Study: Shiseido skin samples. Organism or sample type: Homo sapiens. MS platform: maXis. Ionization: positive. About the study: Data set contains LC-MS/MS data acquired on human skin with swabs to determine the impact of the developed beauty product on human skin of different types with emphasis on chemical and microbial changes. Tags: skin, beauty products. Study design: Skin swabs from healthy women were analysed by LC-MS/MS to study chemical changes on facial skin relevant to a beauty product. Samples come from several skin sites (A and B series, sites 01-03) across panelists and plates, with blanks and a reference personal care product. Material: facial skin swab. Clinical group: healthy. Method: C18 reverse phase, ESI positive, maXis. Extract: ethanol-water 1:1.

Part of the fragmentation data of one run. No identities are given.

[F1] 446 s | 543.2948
175.993,6
222.109,7
298.172,10
363.254,8
365.304,8
373.265,7
409.165,7
423.345,37
424.348,16
482.968,7
504.880,7
507.998,8
509.516,8
526.488,6
540.391,10
541.268,7
541.379,14
543.291,100

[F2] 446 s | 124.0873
107.075,1
124.088,100

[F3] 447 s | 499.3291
101.096,20
117.091,17
127.153,17
197.053,20
227.237,16
239.198,14
303.236,17
335.178,16
343.244,17
413.292,16
419.368,27
420.376,30
441.206,19
451.316,16
496.350,15
496.828,16
497.272,55
497.361,100

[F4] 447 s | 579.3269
99.080,32
149.134,30
166.087,40
180.991,70
198.993,34
235.205,31
262.992,100
295.273,40
298.141,36
325.268,35
333.183,35
377.135,30
420.768,31
505.254,48
523.274,35
574.340,53
577.418,30
579.332,59

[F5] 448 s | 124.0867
124.037,15
124.087,100
124.341,3

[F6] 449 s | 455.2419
142.938,18
173.142,3
191.179,3
197.146,3
199.155,4
200.896,4
232.118,2
234.158,3
279.227,3
287.082,3
295.267,3
325.259,3
363.323,5
383.099,3
436.091,2
439.335,2
453.329,6
455.242,100

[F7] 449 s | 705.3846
117.096,4
133.080,7
221.159,4
241.104,4
356.181,4
415.242,4
537.197,4
577.377,8
585.428,13
587.473,4
601.611,6
611.125,4
630.467,4
667.467,4
669.319,4
702.140,4
703.382,4
705.382,100

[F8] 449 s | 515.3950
113.084,11
142.936,10
153.132,19
161.020,18
187.147,11
246.227,11
249.136,12
257.104,14
347.201,11
381.268,10
384.848,10
392.221,19
455.243,16
455.299,11
469.869,12
495.246,11
513.354,28
515.390,100

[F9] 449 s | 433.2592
129.054,8
161.137,13
223.204,7
231.067,2
277.216,10
309.269,10
353.303,100
354.307,17
354.351,11
374.300,8
388.899,10
399.349,6
409.275,7
415.332,17
429.294,4
430.385,4
431.264,18
431.329,7

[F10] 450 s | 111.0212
79.002,18
90.528,18
99.513,15
99.532,22
108.517,100
108.648,9
109.511,18

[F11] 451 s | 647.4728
99.081,3
101.098,5
133.096,3
211.010,2
247.081,4
289.091,3
305.248,3
313.191,3
316.229,3
400.846,3
617.421,5
618.419,4
625.181,5
627.202,3
644.516,3
645.027,3
645.410,4
647.470,100

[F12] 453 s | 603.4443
101.098,1
157.101,2
163.087,2
255.146,1
267.064,2
317.188,2
377.219,2
387.239,1
405.286,1
563.382,3
573.389,4
574.395,3
585.514,1
586.975,1
600.466,2
601.038,2
601.496,1
603.445,100

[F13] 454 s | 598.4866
81.033,24
101.099,20
175.137,31
195.123,22
278.828,20
283.173,19
285.280,33
318.216,17
343.314,18
377.037,21
388.944,28
429.325,33
505.328,19
516.408,18
519.225,18
596.421,25
596.558,18
598.494,100

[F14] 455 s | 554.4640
97.103,24
115.968,30
133.083,18
177.113,23
211.129,17
293.206,17
295.265,20
322.260,27
369.293,31
471.375,17
472.369,77
473.365,19
474.366,25
537.431,58
537.495,21
549.722,17
552.314,18
554.462,100

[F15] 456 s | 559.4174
151.989,4
195.124,5
216.883,5
247.198,5
287.131,5
300.886,4
313.176,6
325.275,4
372.099,4
440.789,5
463.324,5
482.440,5
487.355,15
529.371,27
545.408,4
556.440,14
557.273,4
559.417,100

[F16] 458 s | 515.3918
95.083,5
128.114,7
150.086,6
167.105,5
193.081,5
195.104,7
219.173,6
243.142,5
286.284,4
321.170,5
443.335,12
471.244,5
485.341,50
494.992,4
512.400,6
512.459,5
513.356,17
515.394,100

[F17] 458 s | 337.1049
227.919,4
245.078,13
257.249,2
259.165,10
296.070,7
313.203,14
317.201,9
320.229,10
331.203,6
335.181,6
337.106,100

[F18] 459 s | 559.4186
115.075,23
133.092,28
207.019,17
209.117,17
282.264,20
364.233,18
365.358,21
403.297,18
463.410,16
501.790,16
507.475,15
511.864,17
529.327,20
541.143,18
556.405,16
557.307,21
557.384,19
559.412,100

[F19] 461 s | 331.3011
150.063,8
153.090,9
208.171,12
217.114,7
241.809,2
248.109,7
250.911,6
251.275,9
286.870,7
329.220,8
331.306,100

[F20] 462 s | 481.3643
87.041,12
125.059,9
149.093,19
173.081,8
283.298,21
301.882,6
397.316,24
398.309,11
399.337,26
411.298,4
421.276,16
423.308,12
433.408,27
457.146,10
462.298,8
463.377,6
479.327,32
481.371,100

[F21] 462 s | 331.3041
95.014,5
113.071,34
205.082,25
245.251,9
249.181,19
251.178,22
327.891,23
331.306,100

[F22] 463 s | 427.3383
101.060,5
101.073,6
206.958,4
207.182,6
208.144,6
228.055,3
325.050,3
355.284,4
366.157,5
367.337,3
372.245,4
397.308,13
398.290,2
407.266,3
408.302,5
425.319,8
427.338,100

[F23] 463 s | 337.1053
123.114,13
125.105,5
133.093,15
162.912,14
185.020,14
275.209,13
276.933,16
279.839,7
315.872,12
318.137,21
321.217,6
337.102,100

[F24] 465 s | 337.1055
130.027,4
135.115,26
265.250,19
297.919,11
320.310,20
335.153,13
335.265,12
337.106,100

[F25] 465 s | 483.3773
97.103,3
109.099,4
125.099,5
175.108,4
188.107,6
189.113,3
264.166,4
267.203,3
271.083,4
273.182,3
283.066,4
375.198,3
377.218,3
387.202,4
402.282,4
411.322,4
481.354,40
483.379,100

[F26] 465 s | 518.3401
109.109,24
111.078,31
123.114,26
125.094,30
151.115,33
151.152,25
243.122,35
245.146,27
309.280,100
423.316,29
471.333,29
483.365,36
485.364,41
503.396,71
507.491,26
516.374,28
516.786,44
518.344,87

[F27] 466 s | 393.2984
177.114,10
216.109,7
256.199,7
279.233,10
359.782,9
359.919,8
391.350,2
393.299,100

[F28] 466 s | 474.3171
84.087,16
89.062,15
97.105,21
107.083,19
110.074,14
133.116,16
158.110,15
161.132,14
163.115,19
193.081,13
213.068,16
261.117,15
322.864,14
338.199,14
397.332,100
419.244,14
441.323,25
474.316,97

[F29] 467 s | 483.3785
107.088,4
132.103,4
133.106,3
146.970,3
173.104,3
227.119,4
250.145,3
277.287,3
288.916,3
305.286,6
312.285,3
325.170,4
335.221,3
347.165,4
444.755,3
480.322,3
481.361,50
483.378,100

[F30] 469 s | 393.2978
148.992,5
249.170,7
285.816,9
368.259,8
390.446,2
393.297,100

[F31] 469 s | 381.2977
178.158,4
199.145,5
246.091,6
355.819,3
379.214,5
381.298,100

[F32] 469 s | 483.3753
109.103,37
162.905,13
181.057,11
186.946,11
197.084,17
205.041,18
207.100,12
227.031,21
287.887,19
296.290,14
411.343,13
439.326,14
480.410,16
481.366,84
481.452,10
483.373,100

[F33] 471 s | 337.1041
80.948,14
202.991,7
211.244,17
294.873,7
335.302,16
337.108,100

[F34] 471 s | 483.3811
112.900,9
116.983,9
117.100,14
149.147,10
162.079,10
211.137,10
212.138,10
227.129,12
229.081,12
249.113,19
372.216,9
386.362,11
389.243,9
460.835,9
465.404,10
481.273,19
481.357,43
483.376,100

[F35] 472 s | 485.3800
95.085,8
299.104,1
323.107,7
340.259,4
400.801,3
482.351,2
482.383,6
482.907,5
483.377,17
483.819,5
485.380,100

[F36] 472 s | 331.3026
77.001,14
95.017,17
132.088,5
149.059,12
165.091,11
175.151,10
193.196,11
195.066,10
219.864,10
229.199,16
272.117,8
313.290,10
314.301,10
315.265,9
331.301,100

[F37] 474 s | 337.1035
286.201,10
325.296,12
335.155,9
337.105,100

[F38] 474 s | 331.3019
131.087,17
135.084,17
135.121,17
149.059,15
313.294,100
329.196,16
331.306,68

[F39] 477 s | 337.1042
137.056,7
145.102,2
164.107,12
230.196,10
337.105,100

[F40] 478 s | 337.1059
80.947,14
125.032,16
168.136,15
181.882,21
191.037,13
211.865,17
225.223,14
269.059,10
273.264,21
301.291,13
313.065,19
313.873,15
318.915,20
337.105,100

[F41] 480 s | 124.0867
123.089,16
124.036,12
124.086,100

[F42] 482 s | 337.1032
151.095,9
209.128,16
248.224,20
251.073,12
251.170,13
297.892,17
320.232,14
337.106,100

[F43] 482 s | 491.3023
101.058,5
123.080,6
201.164,6
215.122,4
215.944,4
223.095,6
337.387,4
393.347,13
411.345,100
411.389,10
412.347,32
413.350,4
417.183,6
443.177,4
453.349,5
454.749,5
489.299,4
491.300,17

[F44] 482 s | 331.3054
113.081,5
147.080,28
162.900,15
183.208,22
243.208,11
258.250,27
262.949,15
311.285,13
313.292,34
329.174,12
331.305,100

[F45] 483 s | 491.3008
95.050,7
181.083,5
195.136,8
205.130,6
215.129,5
267.048,5
389.196,5
393.327,9
394.342,5
411.344,100
411.480,5
412.348,36
413.344,12
442.770,5
445.768,7
488.353,5
488.383,10
489.260,6

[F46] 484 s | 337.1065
158.974,14
201.049,10
300.269,5
337.107,100

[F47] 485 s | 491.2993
133.105,4
253.259,5
327.347,3
353.295,4
365.256,4
391.023,4
393.348,4
396.394,4
411.344,100
412.190,3
412.354,34
443.752,2
452.792,6
453.304,3
473.393,4
489.296,3
489.357,4
491.306,9

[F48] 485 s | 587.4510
173.130,3
183.062,3
237.145,2
241.141,2
298.268,3
409.329,3
417.335,3
419.305,2
421.327,3
431.327,3
433.279,2
467.378,4
491.321,2
511.835,2
531.362,2
568.503,2
585.442,2
587.448,100

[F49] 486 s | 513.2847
142.941,8
155.008,8
178.875,6
203.179,7
271.087,9
297.221,5
393.334,39
395.279,5
451.017,6
452.818,5
455.310,6
469.018,5
469.881,6
473.826,8
474.326,6
499.265,5
511.385,22
513.280,100

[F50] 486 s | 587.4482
89.065,2
109.100,3
173.113,3
177.084,2
211.027,3
239.145,3
334.136,2
341.088,2
358.234,2
401.767,2
426.155,2
439.348,2
451.794,2
505.237,2
508.422,2
524.356,3
568.491,3
587.446,100

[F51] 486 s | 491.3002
80.947,12
151.109,7
161.128,6
167.086,7
187.071,5
291.105,7
323.095,6
379.172,5
393.328,27
397.325,4
411.020,5
411.346,100
412.353,17
413.345,6
424.330,7
452.196,5
473.103,6
489.295,9

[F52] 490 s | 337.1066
119.084,13
199.077,16
313.870,13
321.313,12
329.897,18
335.209,8
335.288,9
337.104,100

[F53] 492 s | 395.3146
131.067,15
191.028,12
195.044,8
285.274,8
337.107,6
369.196,4
391.155,2
393.296,16
395.311,100

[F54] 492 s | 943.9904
184.893,11
345.858,11
377.206,8
392.007,6
403.303,7
457.260,15
459.335,7
477.240,8
549.465,9
575.513,9
609.478,9
631.351,9
665.317,9
697.514,9
720.918,9
771.941,7
866.129,10
943.996,100

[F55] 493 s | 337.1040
117.090,20
117.937,4
132.988,18
162.049,11
199.073,8
272.913,12
277.144,16
285.255,2
310.989,24
335.304,7
337.104,100

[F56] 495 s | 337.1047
117.956,15
162.904,12
174.988,12
191.903,10
230.870,6
242.836,19
279.205,16
281.110,22
337.105,100

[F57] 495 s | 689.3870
97.065,7
117.094,13
178.058,8
188.027,6
191.002,6
194.139,7
233.177,6
390.226,5
533.294,9
569.442,14
579.860,9
605.453,5
619.348,7
663.709,7
667.900,6
670.368,5
687.764,8
689.387,100

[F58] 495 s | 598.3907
97.063,9
137.129,16
178.971,14
196.863,10
283.170,14
313.317,12
322.254,12
345.217,15
387.352,10
397.290,10
398.295,11
455.349,10
531.654,14
551.281,9
564.323,9
567.291,10
596.471,15
598.398,100

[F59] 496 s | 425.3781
95.087,22
107.965,30
148.122,21
177.164,42
205.195,14
209.083,20
214.169,18
215.190,16
219.206,35
233.190,22
286.258,19
295.233,16
355.251,15
380.870,12
384.241,18
407.385,17
408.377,18
425.376,100

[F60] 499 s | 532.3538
80.023,20
85.101,16
113.130,12
133.000,15
133.087,12
149.024,15
190.062,16
258.105,12
311.248,12
343.772,12
433.391,30
434.389,17
455.366,100
455.459,15
455.558,17
529.883,15
530.380,28
532.358,63

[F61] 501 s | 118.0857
117.979,13
118.002,4
118.087,100

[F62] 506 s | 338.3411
83.083,36
107.084,14
128.954,13
163.145,21
198.021,13
254.102,9
293.136,5
303.300,10
307.099,14
321.310,10
321.346,15
338.338,100

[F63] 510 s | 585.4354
142.020,7
184.066,7
259.068,9
301.129,8
378.820,6
381.299,6
389.346,5
422.360,5
443.334,28
444.334,13
485.346,100
486.343,16
504.320,7
553.413,5
554.393,5
556.703,5
583.437,6
585.437,79

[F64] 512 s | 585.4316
151.084,7
176.173,8
177.124,9
178.108,9
223.173,7
301.124,10
365.290,8
372.983,6
390.246,6
443.341,32
444.326,10
485.345,100
486.346,29
507.312,6
547.864,7
548.778,6
583.397,10
583.906,13

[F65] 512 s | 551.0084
95.009,6
115.962,8
133.086,6
177.134,6
184.104,6
227.921,6
317.941,6
469.387,100
470.394,27
504.333,10
508.887,8
518.976,7
528.978,7
535.404,7
535.461,34
536.458,26
537.001,14
549.344,9

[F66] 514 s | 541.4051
213.072,6
238.964,7
257.113,5
304.856,6
309.249,5
313.313,8
343.923,5
399.308,55
401.318,8
441.320,100
442.322,38
447.410,6
509.390,12
523.402,8
524.402,6
539.414,7
539.473,8
541.407,59

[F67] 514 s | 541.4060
103.075,4
169.045,6
176.979,5
184.893,7
257.099,9
265.271,5
269.242,4
273.106,5
301.296,4
399.312,13
400.313,11
441.316,44
441.378,5
442.318,13
481.396,5
507.948,5
537.008,5
541.405,100

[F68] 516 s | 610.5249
89.061,15
125.097,23
127.144,18
175.132,22
226.222,21
227.238,49
233.181,18
263.173,19
343.331,16
398.731,17
445.355,15
479.133,14
559.680,23
562.793,16
593.487,56
594.501,28
607.385,24
610.522,100

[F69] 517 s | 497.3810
169.046,5
183.173,4
251.100,8
267.052,9
281.138,11
283.169,6
284.810,21
285.814,4
301.008,6
337.287,11
353.261,5
355.281,56
397.293,96
397.372,8
398.300,32
479.395,19
494.423,5
497.380,100

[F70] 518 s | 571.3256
190.909,5
211.135,3
229.917,4
262.278,4
264.266,4
285.824,7
301.220,4
302.813,5
305.007,4
315.189,5
330.354,5
409.994,4
413.170,7
421.313,6
451.372,12
452.382,13
480.999,8
571.320,100

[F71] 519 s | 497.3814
197.084,10
267.076,13
284.135,13
284.819,35
284.913,14
333.079,8
339.152,6
355.278,19
397.302,100
398.292,37
399.292,9
410.788,12
465.361,14
473.121,16
479.367,35
494.548,11
495.558,10
497.384,83

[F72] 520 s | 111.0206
99.889,100

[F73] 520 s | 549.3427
331.902,4
339.938,4
383.288,4
402.751,4
437.095,4
469.385,100
470.393,23
470.444,5
471.387,7
519.053,6
527.308,4
527.992,7
529.480,5
531.022,3
537.011,15
537.488,4
537.985,6
538.505,3

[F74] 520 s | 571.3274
165.047,10
196.144,13
221.141,10
301.013,8
320.871,11
330.100,14
354.727,10
368.282,10
393.328,10
394.344,8
445.410,9
451.376,76
452.380,24
539.644,13
549.929,9
552.479,10
569.395,12
571.324,100
